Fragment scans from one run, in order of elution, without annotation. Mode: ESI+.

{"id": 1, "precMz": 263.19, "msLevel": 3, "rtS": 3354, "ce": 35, "mz_array": [115.9339,146.4544,166.0741,197.0410,217.1849,244.9383], "intensity_array": [87,14,923,28,999,82]}

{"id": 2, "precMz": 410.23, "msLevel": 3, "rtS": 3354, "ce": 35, "mz_array": [120.0712,166.0103,217.1294,244.9322,263.2045,392.1955,393.2818], "intensity_array": [52,103,277,999,705,43,19]}

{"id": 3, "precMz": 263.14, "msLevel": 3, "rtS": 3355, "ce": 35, "mz_array": [115.7962,166.0346,217.2224,234.7639,244.9949], "intensity_array": [19,999,342,24,215]}

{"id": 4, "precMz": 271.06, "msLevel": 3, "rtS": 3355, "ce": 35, "mz_array": [110.8295,130.9971,145.1330,149.0934,152.9570,153.5830,159.0200,180.9164,187.0006,201.1435,215.0459,224.8704,228.8966,243.1454,253.1102], "intensity_array": [42,30,107,194,906,98,556,216,104,136,495,195,96,999,868]}

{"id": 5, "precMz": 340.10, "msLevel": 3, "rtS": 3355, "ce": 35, "mz_array": [113.1972,168.0485,186.1271,194.3181,214.1289,240.1297,294.1476,312.0923,322.0089], "intensity_array": [37,116,147,15,999,30,169,173,75]}

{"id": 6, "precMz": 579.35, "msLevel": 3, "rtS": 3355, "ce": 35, "mz_array": [335.3994,373.6249,433.3575,436.5012,437.2180,459.3315,464.7096,465.6285,482.4024,483.5027,489.1247,551.1456], "intensity_array": [64,41,81,23,27,25,32,30,999,257,44,17]}

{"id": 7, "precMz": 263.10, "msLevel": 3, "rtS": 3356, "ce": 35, "mz_array": [116.1131,166.0248,216.9472], "intensity_array": [157,354,999]}

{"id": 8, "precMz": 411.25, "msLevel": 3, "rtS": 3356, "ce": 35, "mz_array": [119.9604,165.8586,207.2720,217.0287,218.1590,245.1216,246.0552,263.2248,264.1868,324.2243,392.8583,393.4786], "intensity_array": [41,29,16,176,324,602,814,568,999,10,76,89]}

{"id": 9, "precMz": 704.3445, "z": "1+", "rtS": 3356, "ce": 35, "mz_array": [245.2520,263.1186,264.1302,265.2454,295.0286,296.1120,397.4152,398.2125,410.2799,411.2367,412.3068,442.1648,443.1414,444.2413,540.2864,541.3598,687.3471,688.3393], "intensity_array": [40,937,591,67,75,65,69,72,642,999,169,135,282,62,170,44,119,54]}

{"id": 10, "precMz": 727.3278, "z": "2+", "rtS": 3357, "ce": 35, "mz_array": [460.1304,482.4081,561.1864,579.3409,580.4361,581.3354,595.2487,679.2277,683.3273,708.3206,709.3359,712.6336,718.1509,825.9991,860.0717,872.2629,876.5720,877.6330], "intensity_array": [145,148,289,999,462,208,141,196,327,128,164,173,138,130,184,139,133,137]}

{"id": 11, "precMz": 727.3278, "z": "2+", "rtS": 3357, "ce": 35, "mz_array": [437.2247,483.5385,501.3083,562.3204,579.2432,580.3798,581.4273,596.9545,681.5953,683.5476,693.0098,694.3796,700.4083,709.6339,718.3188,788.7026,846.1003,877.4274], "intensity_array": [66,68,42,54,418,999,108,49,86,72,82,74,117,54,63,61,90,51]}

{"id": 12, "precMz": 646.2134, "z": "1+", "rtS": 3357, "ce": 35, "mz_array": [214.0823,232.1204,271.0685,294.0357,313.2174,330.1835,337.2300,340.0775,358.0615,361.1024,376.1422,379.1451,397.2905,432.9241,591.9926,600.0687,610.2177,628.1114], "intensity_array": [331,110,999,41,157,54,32,405,180,25,458,62,42,21,57,30,178,375]}

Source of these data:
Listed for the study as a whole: food metagenome, blank sample
Instrument: LTQ-FT (Thermo Fisher Scientific)
Run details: food: Natto; organism: food metagenome
Dataset: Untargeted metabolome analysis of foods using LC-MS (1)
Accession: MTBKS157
